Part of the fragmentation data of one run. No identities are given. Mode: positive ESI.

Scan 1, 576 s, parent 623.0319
strong (>30%): 477.985 540.004 623.032
medium (5-30%): 331.945 351.952 393.965 413.973 415.968 455.983 475.990 541.006 558.015
weak (<5%): 289.932 353.949 373.957 457.977

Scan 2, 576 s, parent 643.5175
strong (>30%): 262.240 264.256 280.252 500.480 501.482 502.495 518.492 519.494 520.504 641.475
medium (5-30%): 263.243 281.254 503.498 521.509 580.443 581.450 583.468 640.466

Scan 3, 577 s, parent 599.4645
strong (>30%): 599.464
medium (5-30%): 343.215 597.447
weak (<5%): 273.133 315.181 341.201 342.201 344.220 345.231 346.235

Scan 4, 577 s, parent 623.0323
strong (>30%): 540.004 623.031
medium (5-30%): 289.933 331.946 351.951 393.964 413.971 415.967 455.983 457.979 475.991 477.986 541.007 558.016
weak (<5%): 353.949 395.959

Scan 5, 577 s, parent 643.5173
strong (>30%): 262.240 264.255 280.252 500.479 501.484 502.495 518.491 519.495 520.506 641.475
medium (5-30%): 263.243 265.257 385.231 503.498 521.510 580.440 581.452 640.466

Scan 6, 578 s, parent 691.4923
strong (>30%): 691.492
medium (5-30%): 387.244 388.245 689.493
weak (<5%): 151.093 161.112 169.976 325.210 325.265 327.219 343.214 385.230 407.232 553.431 629.454 630.450 631.465 688.492

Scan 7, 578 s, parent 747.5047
strong (>30%): 184.055
medium (5-30%): 185.058 744.591 747.504
weak (<5%): 86.067 104.081 124.977 147.095 353.298 377.234 428.367 491.256 497.307 603.531 604.539 686.476 745.514 745.598

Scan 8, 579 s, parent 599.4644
strong (>30%): 599.464
medium (5-30%): 343.216 345.232 597.448
weak (<5%): 107.059 121.075 133.077 147.095 173.112 273.134 341.201 342.205 344.219 346.233 571.463 581.455 596.435

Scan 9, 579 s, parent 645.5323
strong (>30%): 262.240 264.256 280.253 500.481 502.495 503.499 518.491 520.506 521.509
medium (5-30%): 263.244 265.258 281.254 501.484 519.495 522.513 583.470 642.480 643.487

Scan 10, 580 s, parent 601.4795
strong (>30%): 599.464 601.480
medium (5-30%): 343.215 345.231
weak (<5%): 344.220 346.234 571.472 598.452

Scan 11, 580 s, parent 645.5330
strong (>30%): 264.256 280.252 500.480 502.495 503.499 518.490 520.506 521.510 643.490
medium (5-30%): 262.240 265.259 281.254 501.483 504.501 519.494 522.513 583.469 642.480

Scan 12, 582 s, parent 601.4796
strong (>30%): 601.479
medium (5-30%): 345.232 599.464
weak (<5%): 343.217 344.220 346.235 347.238 571.469 598.449

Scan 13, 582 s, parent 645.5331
strong (>30%): 264.255 280.251 500.479 502.495 503.499 518.490 520.506 521.510 643.489
medium (5-30%): 262.240 265.259 281.255 501.482 504.502 519.494 522.514 583.469 642.479

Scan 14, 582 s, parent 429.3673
strong (>30%): 165.071
medium (5-30%): 149.074 163.091 166.075 175.093 177.072 191.089 205.106 219.121 429.368
weak (<5%): 135.093 159.095 173.076 177.106 187.094 201.110 233.138 401.335

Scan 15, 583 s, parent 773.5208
strong (>30%): 184.055 773.520
medium (5-30%): 355.061 497.306 498.308 517.275
weak (<5%): 185.057 223.049 281.040 284.999 299.051 356.065 359.018 371.092 429.080 518.282 771.559 771.636

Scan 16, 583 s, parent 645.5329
strong (>30%): 264.256 280.252 502.495 503.498 520.506 521.510 643.489
medium (5-30%): 262.240 265.259 281.255 500.481 501.482 504.504 518.490 519.494 522.514 583.470 642.478

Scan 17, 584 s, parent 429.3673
strong (>30%): 165.071
medium (5-30%): 95.058 137.073 149.074 163.091 166.075 173.113 175.093 177.073 191.089 201.110 205.105 219.121 401.337 427.299 429.366
weak (<5%): 159.098 187.096

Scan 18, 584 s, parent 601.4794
strong (>30%): 599.463 601.479
medium (5-30%): 343.217 345.231 598.453
weak (<5%): 121.077 325.202 341.200 342.203 344.220 346.236 581.452 583.464

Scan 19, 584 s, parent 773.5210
strong (>30%): 184.055 773.521
medium (5-30%): 355.060 497.307 771.626
weak (<5%): 185.057 223.047 284.999 299.052 313.263 356.060 359.022 498.321 517.275 731.501 770.568 770.608 771.552

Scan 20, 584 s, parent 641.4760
strong (>30%): 264.256 280.251 500.481 502.495 518.490 520.506 583.468 639.460 641.475
medium (5-30%): 262.240 383.212 385.229 387.245 501.485 503.498 521.510 581.453 584.474

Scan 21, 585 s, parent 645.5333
strong (>30%): 264.256 280.252 502.495 503.499 520.506 521.508 643.490
medium (5-30%): 262.240 265.259 500.478 501.483 504.503 518.490 519.495 522.513 583.469 584.471 642.477

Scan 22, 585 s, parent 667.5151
strong (>30%): 147.992 542.491 560.499 667.513
medium (5-30%): 121.075 129.980 261.097 540.475 543.494 558.485 561.503 562.511 665.491
weak (<5%): 416.252 541.476 597.457 609.441 664.465

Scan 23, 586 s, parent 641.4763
strong (>30%): 264.256 280.252 500.480 502.495 518.490 520.506 583.468 641.475
medium (5-30%): 262.239 385.227 501.485 503.499 519.492 521.510 581.452 582.457 584.470 639.461

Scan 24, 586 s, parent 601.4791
strong (>30%): 598.452 599.463 601.479
medium (5-30%): 343.216 345.230 346.236 581.453
weak (<5%): 325.204 327.218 341.200 342.205 344.219 347.237 541.420 582.463 583.466 597.450

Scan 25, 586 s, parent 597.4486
strong (>30%): 597.449
medium (5-30%): 339.185 341.200 342.202 343.216 345.231 595.434
weak (<5%): 145.082 163.126 303.222 325.205 340.190 344.220 346.235 581.454 582.461 583.462 594.414

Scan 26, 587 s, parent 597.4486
strong (>30%): 597.449
medium (5-30%): 341.201 342.204 343.215 345.231 595.435
weak (<5%): 133.077 135.096 147.095 158.942 325.206 339.184 344.222 581.456 582.455 583.468 594.453 595.369

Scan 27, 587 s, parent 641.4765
strong (>30%): 264.256 502.495 520.506 581.453 583.468 641.476
medium (5-30%): 262.241 280.252 385.228 387.246 500.480 503.500 518.490 521.509 579.436 582.457 584.471 639.459

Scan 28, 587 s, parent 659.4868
strong (>30%): 659.487
medium (5-30%): 405.255 597.449 599.465 600.467 657.471
weak (<5%): 327.222 341.199 343.215 401.220 403.241 406.261 514.497 532.505 598.453 601.467 656.460 656.494

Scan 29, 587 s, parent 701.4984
strong (>30%): 701.498
medium (5-30%): 321.158 641.478 642.484 699.484
weak (<5%): 319.180 322.158 347.212 385.228 443.235 445.255 446.254 581.454 638.458 639.459 643.477 698.494 698.570

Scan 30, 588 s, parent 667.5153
strong (>30%): 147.992 542.488 560.502 667.514
medium (5-30%): 129.980 261.094 540.476 541.478 543.494 558.484 561.506 562.503 597.447 665.491
weak (<5%): 159.098 502.497 559.488 609.448

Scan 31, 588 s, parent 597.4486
strong (>30%): 341.200 597.448
medium (5-30%): 342.203 343.214 595.432
weak (<5%): 147.096 171.100 297.173 313.264 327.222 339.185 340.192 344.220 345.231 581.454 582.448 583.469 584.471

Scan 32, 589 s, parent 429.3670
strong (>30%): 165.071
medium (5-30%): 149.075 163.091 166.074 175.092 177.072 191.089 205.106 219.122 429.369
weak (<5%): 137.073 139.053 159.096 164.097 173.113 187.094 201.108 427.299

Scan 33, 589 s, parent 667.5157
strong (>30%): 147.992 542.489 543.493 560.498 667.512
medium (5-30%): 119.062 121.077 129.979 133.078 261.098 540.474 544.497 558.487 559.492 561.504 665.486
weak (<5%): 597.442 664.514

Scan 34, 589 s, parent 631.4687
strong (>30%): 629.474 631.471
medium (5-30%): 291.128 373.214 569.451 571.434 628.461 628.538
weak (<5%): 137.036 325.207 327.215 343.212 345.266 357.211 374.227 375.238 570.453 597.445

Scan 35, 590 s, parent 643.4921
strong (>30%): 264.256 502.496 520.506 643.491
medium (5-30%): 280.251 385.227 387.244 503.500 518.491 521.509 581.451 583.469 584.472 585.479 641.475
weak (<5%): 265.259 500.481 582.455

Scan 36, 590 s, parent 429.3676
strong (>30%): 165.071
medium (5-30%): 149.075 163.092 166.074 175.092 177.072 191.089 205.106 219.122 429.367
weak (<5%): 137.074 177.109 187.094 201.111 233.139 247.156 261.171 303.222

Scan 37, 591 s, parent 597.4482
strong (>30%): 597.447
medium (5-30%): 339.183 341.200 343.215 595.432
weak (<5%): 109.077 149.111 313.263 325.202 342.204 344.217 345.230 459.374 460.385 553.457 581.456 583.465 594.446

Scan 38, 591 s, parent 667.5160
strong (>30%): 147.991 542.490 560.501 667.516
medium (5-30%): 129.980 540.473 543.492 558.490 561.503 562.507 598.481 599.476 611.460 665.490
weak (<5%): 541.483 544.500 597.455 664.511

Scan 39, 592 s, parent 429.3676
strong (>30%): 165.071
medium (5-30%): 137.074 149.075 163.092 166.074 175.092 177.072 191.089 205.106 219.122 233.139 429.367
weak (<5%): 135.057 159.097 177.109 187.094 189.110 201.111

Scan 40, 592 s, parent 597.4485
strong (>30%): 597.448
medium (5-30%): 339.182 341.201 342.203 343.216 344.221 595.433
weak (<5%): 159.097 313.263 325.209 339.277 340.186 459.377 553.453 554.463 581.449 583.471 594.498

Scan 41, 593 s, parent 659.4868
strong (>30%): 657.477 659.487
medium (5-30%): 341.202 401.224 403.237 597.442 599.465 600.463 601.477 656.495
weak (<5%): 276.256 319.141 343.218 404.242 514.495 532.503 596.468 598.473

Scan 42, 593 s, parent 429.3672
strong (>30%): 165.071
medium (5-30%): 135.057 149.075 163.091 166.074 175.093 177.072 191.088 205.105 219.122 233.139 429.367
weak (<5%): 137.074 159.097 173.113 177.107 187.093 201.110

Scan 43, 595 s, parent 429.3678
strong (>30%): 165.071
medium (5-30%): 137.073 149.074 163.091 166.074 175.092 177.072 191.089 205.106 219.122 429.367
weak (<5%): 95.058 135.057 173.113 187.093 201.110 206.109 233.139

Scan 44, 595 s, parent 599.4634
strong (>30%): 597.448 599.464
medium (5-30%): 341.200 342.203 343.216
weak (<5%): 95.058 267.199 325.206 340.187 344.218 345.227 346.237 551.405 552.407 565.426 581.456 583.466 596.451

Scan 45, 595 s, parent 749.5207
strong (>30%): 749.520
medium (5-30%): 184.054 493.275 497.306
weak (<5%): 135.094 185.059 313.258 325.202 361.268 383.357 447.278 494.279 498.311 581.454 582.452 689.505 746.569 747.534

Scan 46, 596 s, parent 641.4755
strong (>30%): 502.495 520.506 641.475
medium (5-30%): 264.256 280.252 518.490 579.438 581.453 582.456 583.465 639.459
weak (<5%): 262.240 383.212 385.229 387.242 500.480 503.498 521.510

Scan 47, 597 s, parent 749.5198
strong (>30%): 749.520
medium (5-30%): 184.055 493.274 497.305
weak (<5%): 185.025 185.058 239.223 313.266 314.270 377.230 475.331 494.277 498.310 499.312 583.467 689.502 746.558 747.564

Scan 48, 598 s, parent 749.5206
strong (>30%): 749.520
medium (5-30%): 493.275 497.306 498.309
weak (<5%): 127.016 184.055 239.223 243.070 313.263 314.266 475.322 494.280 499.313 583.465

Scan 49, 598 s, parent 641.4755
strong (>30%): 641.475
medium (5-30%): 264.256 502.495 520.506 581.452 583.468 639.459
weak (<5%): 262.239 280.252 325.204 383.212 385.228 500.479 503.495 518.489 521.507 579.435 582.454

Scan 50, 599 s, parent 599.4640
strong (>30%): 597.448 599.464
medium (5-30%): 341.199 343.216 596.431
weak (<5%): 339.183 340.188 342.202 344.219 345.230 346.234 371.248 555.474 579.441 581.450 583.475 584.470 597.319

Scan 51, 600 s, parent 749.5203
strong (>30%): 749.520
medium (5-30%): 184.055 493.274 497.306 498.308
weak (<5%): 161.112 185.059 239.224 313.262 361.269 383.359 494.278 499.308 581.453 582.462 689.502 746.549 746.597

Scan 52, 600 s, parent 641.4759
strong (>30%): 502.496 520.506 641.475
medium (5-30%): 264.256 280.252 385.228 500.478 503.498 518.489 521.508 579.441 581.454 582.455 583.468 639.459
weak (<5%): 262.240 383.210 387.245

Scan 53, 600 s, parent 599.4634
strong (>30%): 597.449 599.463
medium (5-30%): 341.198 343.215 344.221 345.232 596.437
weak (<5%): 119.061 219.047 342.206 536.419 539.398 551.411 555.433 555.471 557.475 579.432 583.473

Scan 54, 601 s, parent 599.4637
strong (>30%): 597.445 599.464
medium (5-30%): 341.200 343.216 345.231 596.436
weak (<5%): 119.063 131.060 135.093 295.138 342.205 344.220 346.233 537.428 539.411 551.403 579.438 583.471

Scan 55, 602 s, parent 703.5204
strong (>30%): 321.157 701.501 703.519
medium (5-30%): 279.108 293.128 322.158 447.268 641.470 643.493
weak (<5%): 135.095 385.225 387.242 409.382 445.252 642.482 644.494 700.510 700.556

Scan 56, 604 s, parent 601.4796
strong (>30%): 601.480
medium (5-30%): 345.232 599.464
weak (<5%): 133.078 135.094 147.094 203.165 343.215 344.218 346.236 539.411 583.476 598.450

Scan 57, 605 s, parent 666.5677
strong (>30%): 147.992 542.489 543.493 560.498
medium (5-30%): 125.072 129.979 133.078 147.096 149.112 175.129 193.140 203.162 287.227 305.238 558.479 561.503 663.532 666.563

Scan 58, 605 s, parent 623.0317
strong (>30%): 477.984 540.004 623.032
medium (5-30%): 331.945 393.965 413.973 415.967 455.984 475.990 541.009 558.014 621.450
weak (<5%): 125.072 289.931 290.917 311.938 351.953 606.619

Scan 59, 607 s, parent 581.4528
strong (>30%): 325.204 581.453
medium (5-30%): 107.060 121.078 125.072 133.078 145.079 159.096 267.198 326.206 327.218 578.446 579.442
weak (<5%): 109.076 119.061 135.093 173.113 175.128

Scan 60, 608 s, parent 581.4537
strong (>30%): 325.204 581.452
medium (5-30%): 107.060 125.072 326.208 327.219 578.446 579.441
weak (<5%): 93.043 133.079 135.093 147.096 159.095 173.113 187.131 267.199 295.177 296.183

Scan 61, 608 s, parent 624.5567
strong (>30%): 622.029
medium (5-30%): 540.004 623.031
weak (<5%): 289.931 331.945 351.951 393.964 413.971 415.966 455.984 457.978 475.989 477.986 541.005 558.016

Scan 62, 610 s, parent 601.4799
strong (>30%): 601.480
medium (5-30%): 343.217 345.231 598.454 599.463
weak (<5%): 121.077 145.080 147.096 159.096 161.111 175.129 315.188 342.201 344.219 344.249 346.236 347.213 539.437

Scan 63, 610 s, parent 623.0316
strong (>30%): 477.984 540.005 623.031
medium (5-30%): 289.934 331.946 351.951 369.196 393.965 413.971 415.966 455.984 475.990 478.983 541.007 558.016
weak (<5%): 269.922 353.947 621.449

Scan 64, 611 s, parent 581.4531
strong (>30%): 581.453
medium (5-30%): 325.205 327.221 579.440
weak (<5%): 95.059 121.076 125.072 147.096 157.077 159.094 163.129 326.208 328.227 329.234 523.412 525.426 578.446 578.503

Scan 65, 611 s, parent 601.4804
strong (>30%): 599.462 601.480
medium (5-30%): 343.214 345.232 539.437 598.451
weak (<5%): 119.062 133.077 147.096 159.096 161.114 315.185 342.207 344.218 344.249 346.232 347.213 540.446

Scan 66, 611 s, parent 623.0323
strong (>30%): 477.985 540.004 623.031
medium (5-30%): 331.945 351.950 393.961 413.971 415.965 455.985 475.989 541.009 558.014 621.449
weak (<5%): 85.000 333.938 341.199 373.957 457.980

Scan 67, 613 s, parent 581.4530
strong (>30%): 581.452
medium (5-30%): 323.189 325.204 327.220 579.438
weak (<5%): 81.041 105.042 121.078 133.078 135.095 145.078 159.097 201.146 262.237 326.204 329.200 329.233 579.371

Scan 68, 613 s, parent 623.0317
strong (>30%): 477.984 540.004 623.031
medium (5-30%): 331.944 341.200 351.952 393.965 413.971 415.967 455.982 475.989 541.009 558.015 558.485 563.442 621.449
weak (<5%): 289.932 353.947

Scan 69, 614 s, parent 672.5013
strong (>30%): 416.254 672.500
medium (5-30%): 352.253 353.257 417.257 418.253 608.503 609.504 669.509
weak (<5%): 218.134 354.263 381.345 415.239 611.459 611.498 613.451 669.585 670.512

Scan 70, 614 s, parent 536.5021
strong (>30%): 262.240
medium (5-30%): 250.239 263.243 280.252
weak (<5%): 94.038 109.076 121.078 133.077 245.213 251.243 256.250 264.247 281.255 282.264 500.482 518.491 519.496

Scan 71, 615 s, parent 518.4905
strong (>30%): 262.240
medium (5-30%): 250.238 263.244 280.251
weak (<5%): 94.037 95.059 119.062 133.079 161.112 251.244 256.249 261.171 264.248 281.254 500.475 515.356 516.352 518.487

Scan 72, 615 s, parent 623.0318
strong (>30%): 540.005 623.032
medium (5-30%): 289.932 331.946 393.964 413.971 415.966 455.983 475.988 477.984 541.004 558.014 558.484 559.487
weak (<5%): 291.930 351.949 606.617 621.454

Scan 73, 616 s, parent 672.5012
strong (>30%): 352.253 416.253 672.500
medium (5-30%): 353.258 417.258 418.254 608.500 609.502 669.507
weak (<5%): 150.068 218.134 219.143 354.268 401.231 610.506 611.457 611.498 670.512

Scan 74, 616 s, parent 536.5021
strong (>30%): 262.240
medium (5-30%): 250.239 263.243 280.251 282.266 533.453
weak (<5%): 95.058 105.045 119.061 133.077 147.094 245.216 251.243 256.250 264.251 281.254 518.483 534.457

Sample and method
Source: Sarcophyton glaucum
Mass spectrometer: maXis
Latitude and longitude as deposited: 7.34 N, 134.43 E
Material: soft coral crude extract
Strain: S. glaucum clade D
Extract: dichloromethane-methanol (1:1)
Method: C18 reverse phase, ESI positive, maXis
Setting: Pinchers
Title: Sarcophyton coral samples from Palau
Tags: Sarcophyton, cembrane, cembranoid, terpene, diterpene, Palau
MassIVE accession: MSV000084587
